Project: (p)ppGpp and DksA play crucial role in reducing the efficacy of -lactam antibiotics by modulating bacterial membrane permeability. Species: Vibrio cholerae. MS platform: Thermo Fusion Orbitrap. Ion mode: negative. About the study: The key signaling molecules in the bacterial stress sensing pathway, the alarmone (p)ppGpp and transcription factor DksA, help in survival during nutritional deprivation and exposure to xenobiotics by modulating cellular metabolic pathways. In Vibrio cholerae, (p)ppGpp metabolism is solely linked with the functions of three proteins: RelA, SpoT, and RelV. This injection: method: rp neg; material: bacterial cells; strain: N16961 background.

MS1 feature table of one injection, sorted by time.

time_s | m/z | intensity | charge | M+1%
625 | 388.986 | 5.5e3 | - | -
625 | 157.051 | 5.4e3 | - | -
627 | 676.493 | 2.8e4 | 1 | 43
627 | 91.014 | 1.2e4 | - | -
627 | 395.263 | 5.4e3 | - | -
627 | 191.946 | 4.7e3 | - | -
629 | 251.093 | 1.2e4 | - | -
629 | 749.525 | 1.2e4 | - | -
629 | 232.932 | 7.4e3 | - | -
629 | 500.999 | 7.4e3 | - | -
629 | 72.993 | 6.7e3 | - | -
629 | 337.206 | 6.7e3 | - | -
629 | 159.066 | 5.8e3 | - | -
629 | 269.006 | 5.7e3 | - | -
629 | 231.006 | 5.3e3 | - | -
629 | 145.087 | 5.0e3 | - | -
629 | 428.998 | 4.7e3 | - | -
631 | 173.926 | 1.0e4 | - | -
631 | 141.056 | 9.1e3 | - | -
631 | 218.989 | 8.6e3 | - | -
631 | 751.488 | 6.4e3 | - | -
631 | 146.987 | 5.7e3 | - | -
631 | 329.004 | 5.6e3 | - | -
631 | 178.994 | 5.4e3 | - | -
631 | 392.997 | 5.4e3 | - | -
631 | 497.024 | 5.3e3 | - | -
631 | 377.004 | 5.3e3 | - | -
633 | 313.238 | 2.8e4 | - | -
633 | 643.435 | 2.2e4 | 1 | 38
633 | 513.259 | 1.3e4 | - | -
633 | 902.536 | 1.3e4 | - | -
633 | 649.553 | 9.1e3 | - | -
633 | 188.998 | 7.9e3 | - | -
633 | 580.221 | 7.7e3 | - | -
633 | 680.998 | 7.1e3 | - | -
633 | 712.493 | 6.5e3 | - | -
633 | 856.465 | 6.3e3 | - | -
633 | 433.011 | 6.3e3 | - | -
633 | 114.990 | 6.2e3 | - | -
633 | 317.003 | 5.5e3 | - | -
634 | 813.490 | 3.2e4 | 1 | 52
634 | 689.440 | 1.1e4 | - | -
634 | 510.292 | 9.6e3 | - | -
634 | 567.007 | 8.6e3 | - | -
634 | 743.488 | 8.4e3 | - | -
634 | 372.991 | 8.3e3 | - | -
634 | 881.479 | 7.6e3 | - | -
634 | 661.464 | 6.8e3 | - | -
634 | 381.205 | 6.6e3 | - | -
634 | 775.549 | 6.5e3 | - | -
634 | 454.994 | 6.3e3 | - | -
634 | 389.005 | 6.2e3 | - | -
634 | 613.029 | 5.8e3 | - | -
634 | 205.029 | 5.6e3 | - | -
634 | 207.103 | 5.5e3 | - | -
634 | 543.008 | 5.4e3 | - | -
634 | 687.498 | 5.3e3 | - | -
634 | 525.017 | 5.0e3 | - | -
636 | 824.468 | 1.5e4 | - | -
636 | 91.014 | 9.4e3 | - | -
636 | 246.981 | 7.1e3 | - | -
636 | 397.011 | 6.3e3 | - | -
636 | 411.007 | 5.6e3 | - | -
636 | 267.007 | 5.5e3 | - | -
638 | 311.233 | 2.6e4 | - | -
638 | 311.100 | 2.6e4 | - | -
638 | 143.071 | 6.2e3 | - | -
638 | 468.992 | 5.4e3 | - | -
640 | 447.144 | 2.9e4 | 1 | 20
640 | 396.146 | 1.5e4 | - | -
640 | 369.127 | 1.3e4 | - | -
640 | 153.868 | 9.1e3 | - | -
640 | 155.865 | 6.1e3 | - | -
640 | 113.245 | 4.9e3 | - | -
641 | 183.012 | 2.5e4 | - | -
641 | 314.176 | 2.1e4 | - | -
641 | 549.245 | 1.9e4 | - | -
641 | 309.718 | 1.4e4 | - | -
641 | 645.327 | 1.3e4 | - | -
641 | 312.630 | 1.2e4 | - | -
641 | 77.917 | 1.2e4 | - | -
641 | 431.558 | 5.5e3 | - | -
643 | 311.103 | 3.4e4 | - | -
643 | 311.221 | 3.2e4 | - | -
643 | 337.275 | 2.0e4 | - | -
643 | 623.345 | 8.3e3 | - | -
643 | 425.149 | 6.4e3 | - | -
645 | 477.343 | 2.7e4 | 1 | 35
645 | 408.224 | 1.1e4 | - | -
645 | 467.315 | 9.9e3 | - | -
645 | 349.029 | 5.1e3 | - | -
647 | 974.653 | 2.5e4 | 1 | 49
647 | 438.263 | 1.7e4 | - | -
647 | 321.210 | 6.7e3 | - | -
647 | 186.999 | 6.7e3 | - | -
647 | 327.164 | 6.3e3 | - | -
649 | 299.259 | 2.5e4 | - | -
649 | 648.462 | 1.2e4 | 1 | 34
649 | 723.498 | 5.5e3 | - | -
650 | 674.477 | 3.2e4 | 1 | 39
650 | 748.512 | 1.5e4 | - | -
650 | 798.452 | 1.3e4 | 1 | 60
650 | 382.995 | 8.6e3 | - | -
650 | 998.653 | 8.5e3 | - | -
650 | 389.210 | 6.4e3 | - | -
650 | 565.011 | 6.2e3 | - | -
650 | 267.006 | 6.0e3 | - | -
650 | 627.028 | 6.0e3 | - | -
650 | 236.996 | 5.9e3 | - | -
650 | 579.027 | 5.8e3 | - | -
650 | 143.035 | 5.8e3 | - | -
650 | 607.021 | 5.2e3 | - | -
650 | 161.045 | 4.8e3 | - | -
650 | 545.024 | 4.4e3 | - | -
652 | 387.026 | 1.4e4 | - | -
652 | 451.039 | 9.0e3 | - | -
652 | 90.995 | 7.9e3 | - | -
652 | 822.452 | 7.1e3 | - | -
652 | 543.213 | 6.8e3 | - | -
652 | 343.000 | 6.6e3 | - | -
652 | 533.042 | 6.2e3 | - | -
652 | 235.000 | 6.1e3 | - | -
652 | 195.005 | 5.9e3 | - | -
652 | 495.008 | 5.8e3 | - | -
652 | 429.017 | 5.8e3 | - | -
652 | 420.991 | 5.7e3 | - | -
652 | 415.021 | 5.6e3 | - | -
652 | 406.996 | 5.2e3 | - | -
652 | 130.051 | 4.6e3 | - | -
654 | 700.492 | 1.9e4 | - | -
654 | 725.472 | 1.6e4 | 1 | 50
654 | 500.999 | 9.2e3 | - | -
654 | 288.992 | 8.3e3 | - | -
654 | 749.473 | 8.2e3 | - | -
654 | 267.010 | 6.9e3 | - | -
654 | 792.435 | 6.6e3 | - | -
654 | 597.018 | 6.6e3 | - | -
654 | 463.022 | 6.2e3 | - | -
654 | 516.993 | 5.6e3 | - | -
654 | 471.008 | 5.2e3 | - | -
654 | 236.979 | 4.6e3 | - | -
656 | 464.278 | 1.6e4 | - | -
656 | 218.988 | 8.6e3 | - | -
656 | 356.999 | 7.6e3 | - | -
656 | 497.024 | 7.0e3 | - | -
656 | 645.019 | 6.0e3 | - | -
656 | 401.042 | 4.8e3 | - | -
656 | 183.007 | 4.6e3 | - | -
657 | 361.167 | 3.6e4 | - | -
657 | 293.117 | 1.3e4 | - | -
657 | 293.239 | 1.2e4 | - | -
657 | 329.003 | 6.2e3 | - | -
657 | 762.402 | 5.5e3 | - | -
657 | 503.014 | 4.4e3 | - | -
659 | 529.305 | 3.5e4 | - | -
659 | 321.221 | 2.6e4 | - | -
659 | 281.249 | 1.5e4 | - | -
659 | 421.236 | 1.1e4 | - | -
659 | 956.663 | 9.2e3 | - | -
659 | 316.987 | 6.3e3 | - | -
659 | 545.005 | 4.5e3 | - | -
661 | 325.253 | 3.0e4 | - | -
661 | 573.332 | 1.7e4 | - | -
663 | 325.111 | 2.9e4 | - | -
663 | 988.669 | 2.8e4 | 1 | 66
663 | 437.283 | 9.3e3 | - | -
663 | 323.634 | 8.3e3 | - | -
663 | 617.358 | 6.1e3 | - | -
664 | 369.301 | 2.2e4 | - | -
664 | 81.421 | 6.7e3 | - | -
666 | 325.130 | 1.9e4 | - | -
666 | 326.751 | 1.5e4 | - | -
666 | 323.629 | 1.5e4 | - | -
666 | 325.260 | 1.1e4 | - | -
666 | 341.179 | 1.1e4 | - | -
666 | 165.019 | 8.6e3 | - | -
666 | 410.236 | 6.3e3 | - | -
666 | 543.213 | 5.8e3 | - | -
666 | 135.895 | 5.5e3 | - | -
668 | 646.454 | 2.4e4 | - | -
668 | 133.014 | 8.5e3 | - | -
668 | 701.496 | 7.9e3 | - | -
668 | 455.142 | 5.3e3 | - | -
668 | 283.137 | 4.7e3 | - | -
668 | 300.153 | 4.3e3 | - | -
670 | 337.275 | 3.2e4 | - | -
670 | 461.159 | 1.4e4 | - | -
670 | 136.892 | 1.3e4 | - | -
670 | 855.463 | 9.1e3 | - | -
670 | 314.988 | 6.0e3 | - | -
670 | 437.004 | 5.6e3 | - | -
670 | 565.048 | 5.0e3 | - | -
670 | 125.001 | 4.1e3 | - | -
672 | 369.220 | 3.6e4 | - | -
672 | 678.472 | 2.3e4 | - | -
672 | 465.305 | 1.3e4 | - | -
672 | 499.003 | 7.1e3 | - | -
672 | 113.002 | 4.7e3 | - | -
672 | 143.035 | 4.6e3 | - | -
673 | 435.211 | 2.1e4 | - | -
673 | 761.459 | 9.7e3 | - | -
673 | 657.451 | 7.6e3 | - | -
673 | 663.009 | 6.3e3 | - | -
673 | 495.273 | 6.2e3 | - | -
673 | 343.000 | 6.0e3 | - | -
673 | 205.029 | 5.7e3 | - | -
673 | 785.459 | 5.7e3 | - | -
673 | 511.304 | 5.0e3 | - | -
673 | 485.024 | 4.6e3 | - | -
673 | 525.018 | 4.3e3 | - | -
675 | 813.490 | 2.2e4 | - | -
675 | 782.496 | 2.2e4 | 1 | 45
675 | 796.512 | 1.1e4 | 1 | 46
675 | 417.017 | 9.1e3 | - | -
675 | 704.487 | 9.0e3 | - | -
675 | 339.008 | 8.6e3 | - | -
675 | 619.435 | 8.4e3 | - | -
675 | 595.022 | 8.1e3 | - | -
675 | 208.984 | 7.5e3 | - | -
675 | 426.982 | 7.4e3 | - | -
675 | 152.997 | 7.0e3 | - | -
675 | 655.001 | 7.0e3 | - | -
675 | 153.868 | 6.9e3 | - | -
675 | 379.001 | 6.3e3 | - | -
675 | 562.996 | 6.0e3 | - | -
675 | 730.503 | 5.9e3 | - | -
675 | 463.002 | 5.8e3 | - | -
675 | 356.979 | 5.8e3 | - | -
677 | 307.195 | 2.3e4 | - | -
677 | 676.456 | 2.2e4 | 1 | 31
677 | 191.014 | 1.2e4 | - | -
677 | 385.010 | 1.1e4 | - | -
677 | 238.995 | 7.6e3 | - | -
677 | 533.005 | 7.2e3 | - | -
677 | 388.986 | 6.9e3 | - | -
677 | 348.993 | 6.9e3 | - | -
677 | 547.021 | 6.7e3 | - | -
677 | 631.003 | 6.0e3 | - | -
677 | 481.029 | 5.7e3 | - | -
677 | 298.996 | 5.5e3 | - | -
677 | 157.050 | 5.3e3 | - | -
677 | 351.200 | 4.9e3 | - | -
679 | 674.477 | 1.5e4 | - | -
679 | 353.004 | 1.3e4 | - | -
679 | 451.002 | 9.3e3 | - | -
679 | 174.999 | 8.6e3 | - | -
679 | 415.021 | 7.3e3 | - | -
679 | 306.983 | 6.7e3 | - | -
679 | 502.995 | 6.5e3 | - | -
679 | 232.932 | 6.1e3 | - | -
679 | 447.027 | 6.1e3 | - | -
679 | 274.996 | 6.1e3 | - | -
679 | 583.002 | 6.0e3 | - | -
679 | 631.020 | 5.9e3 | - | -
679 | 463.022 | 5.6e3 | - | -
679 | 464.998 | 5.6e3 | - | -
679 | 114.990 | 5.3e3 | - | -
679 | 445.032 | 5.3e3 | - | -
679 | 90.028 | 5.2e3 | - | -
679 | 723.510 | 5.2e3 | - | -
679 | 387.115 | 4.9e3 | - | -
680 | 162.999 | 1.3e4 | - | -
680 | 262.992 | 1.0e4 | - | -
680 | 334.994 | 8.0e3 | - | -
680 | 255.006 | 7.0e3 | - | -
680 | 319.039 | 7.0e3 | - | -
680 | 202.994 | 6.4e3 | - | -
680 | 312.991 | 5.7e3 | - | -
680 | 290.988 | 5.4e3 | - | -
680 | 433.048 | 5.3e3 | - | -
680 | 224.999 | 4.8e3 | - | -
682 | 369.035 | 9.2e3 | - | -
682 | 660.470 | 9.1e3 | - | -
682 | 567.008 | 8.3e3 | - | -
682 | 645.019 | 7.8e3 | - | -
682 | 549.017 | 7.2e3 | - | -
682 | 207.005 | 7.1e3 | - | -
682 | 688.269 | 6.8e3 | - | -
682 | 431.015 | 6.7e3 | - | -
682 | 627.028 | 6.2e3 | - | -
682 | 531.027 | 5.8e3 | - | -
682 | 563.033 | 5.4e3 | - | -
682 | 629.024 | 5.3e3 | - | -
682 | 349.029 | 5.2e3 | - | -
682 | 479.014 | 4.7e3 | - | -
684 | 687.498 | 9.7e3 | - | -
684 | 339.122 | 8.7e3 | - | -
684 | 383.015 | 7.9e3 | - | -
684 | 819.413 | 7.8e3 | - | -
684 | 669.017 | 7.4e3 | - | -
684 | 399.026 | 7.2e3 | - | -
684 | 597.018 | 7.0e3 | - | -
684 | 687.008 | 6.7e3 | - | -
684 | 257.005 | 6.6e3 | - | -
684 | 396.992 | 6.5e3 | - | -
684 | 579.008 | 6.4e3 | - | -
684 | 236.979 | 6.3e3 | - | -
684 | 400.986 | 5.9e3 | - | -
684 | 240.974 | 4.5e3 | - | -
686 | 407.188 | 3.5e4 | 1 | 18
686 | 340.869 | 1.2e4 | - | -
686 | 337.544 | 1.2e4 | - | -
686 | 693.327 | 9.9e3 | - | -
686 | 485.004 | 9.6e3 | - | -
686 | 683.709 | 9.2e3 | - | -
686 | 272.997 | 7.9e3 | - | -
686 | 623.537 | 7.3e3 | - | -
686 | 339.273 | 5.2e3 | - | -
686 | 329.004 | 5.1e3 | - | -
686 | 317.003 | 4.9e3 | - | -
686 | 529.030 | 4.8e3 | - | -
687 | 449.312 | 3.5e4 | - | -
687 | 401.006 | 1.1e4 | - | -
687 | 343.000 | 5.4e3 | - | -
687 | 248.999 | 4.9e3 | - | -
687 | 477.018 | 4.3e3 | - | -
689 | 414.286 | 1.5e4 | - | -
689 | 339.278 | 9.5e3 | - | -
689 | 479.224 | 8.0e3 | - | -
689 | 117.108 | 5.7e3 | - | -
689 | 347.014 | 5.4e3 | - | -
691 | 489.253 | 2.0e4 | - | -
691 | 283.001 | 1.1e4 | - | -
691 | 506.243 | 7.9e3 | - | -
691 | 211.000 | 6.1e3 | - | -
693 | 435.252 | 3.3e4 | - | -
693 | 659.466 | 2.3e4 | - | -
693 | 651.027 | 7.3e3 | - | -
693 | 581.006 | 7.0e3 | - | -
693 | 317.023 | 6.2e3 | - | -
693 | 625.011 | 6.1e3 | - | -
693 | 545.025 | 5.6e3 | - | -
693 | 297.017 | 5.3e3 | - | -
693 | 125.001 | 5.0e3 | - | -
695 | 303.200 | 2.1e4 | - | -
695 | 672.470 | 1.3e4 | - | -
695 | 382.995 | 8.1e3 | - | -
695 | 289.008 | 7.8e3 | - | -
695 | 683.723 | 6.3e3 | - | -
695 | 577.032 | 5.9e3 | - | -
695 | 470.989 | 5.9e3 | - | -
695 | 145.923 | 5.4e3 | - | -
695 | 521.005 | 4.8e3 | - | -
695 | 431.033 | 4.5e3 | - | -
696 | 367.231 | 2.9e4 | 1 | 29
696 | 223.020 | 1.5e4 | - | -
696 | 789.421 | 9.6e3 | - | -
696 | 513.018 | 8.6e3 | - | -
696 | 613.012 | 8.3e3 | - | -
696 | 415.001 | 7.7e3 | - | -
696 | 515.015 | 7.4e3 | - | -
696 | 397.011 | 7.0e3 | - | -
696 | 429.017 | 6.9e3 | - | -
696 | 159.066 | 6.4e3 | - | -
696 | 356.999 | 6.4e3 | - | -
696 | 547.021 | 6.4e3 | - | -
696 | 220.984 | 6.3e3 | - | -
696 | 561.018 | 6.0e3 | - | -
696 | 307.003 | 5.7e3 | - | -
696 | 406.996 | 5.6e3 | - | -
696 | 615.045 | 5.3e3 | - | -
696 | 421.011 | 5.2e3 | - | -
696 | 683.033 | 4.3e3 | - | -
698 | 253.217 | 2.8e4 | - | -
698 | 353.143 | 1.5e4 | - | -
698 | 117.919 | 1.5e4 | - | -
698 | 389.005 | 7.9e3 | - | -
698 | 367.004 | 7.4e3 | - | -
698 | 366.984 | 6.3e3 | - | -
698 | 533.042 | 6.3e3 | - | -
698 | 235.000 | 6.2e3 | - | -
698 | 565.048 | 5.5e3 | - | -
698 | 477.038 | 4.8e3 | - | -
698 | 560.999 | 4.3e3 | - | -
700 | 113.926 | 2.9e4 | - | -
700 | 294.982 | 1.6e4 | - | -
700 | 337.029 | 1.4e4 | - | -
700 | 218.989 | 1.4e4 | - | -
700 | 132.942 | 1.0e4 | - | -
700 | 271.001 | 1.0e4 | - | -
700 | 354.983 | 8.9e3 | - | -
700 | 344.979 | 8.6e3 | - | -
700 | 465.018 | 8.0e3 | - | -
700 | 468.993 | 7.2e3 | - | -
700 | 420.992 | 7.0e3 | - | -
700 | 581.023 | 6.5e3 | - | -
700 | 466.997 | 6.5e3 | - | -
700 | 380.999 | 5.8e3 | - | -
700 | 285.017 | 5.7e3 | - | -
700 | 547.002 | 5.6e3 | - | -
700 | 615.009 | 5.5e3 | - | -
700 | 72.993 | 5.4e3 | - | -
700 | 138.019 | 5.4e3 | - | -
700 | 205.009 | 5.3e3 | - | -
700 | 461.005 | 5.1e3 | - | -
700 | 483.045 | 5.1e3 | - | -
700 | 579.028 | 5.0e3 | - | -
700 | 351.045 | 4.5e3 | - | -
702 | 305.023 | 1.7e4 | - | -
702 | 128.950 | 1.6e4 | - | -
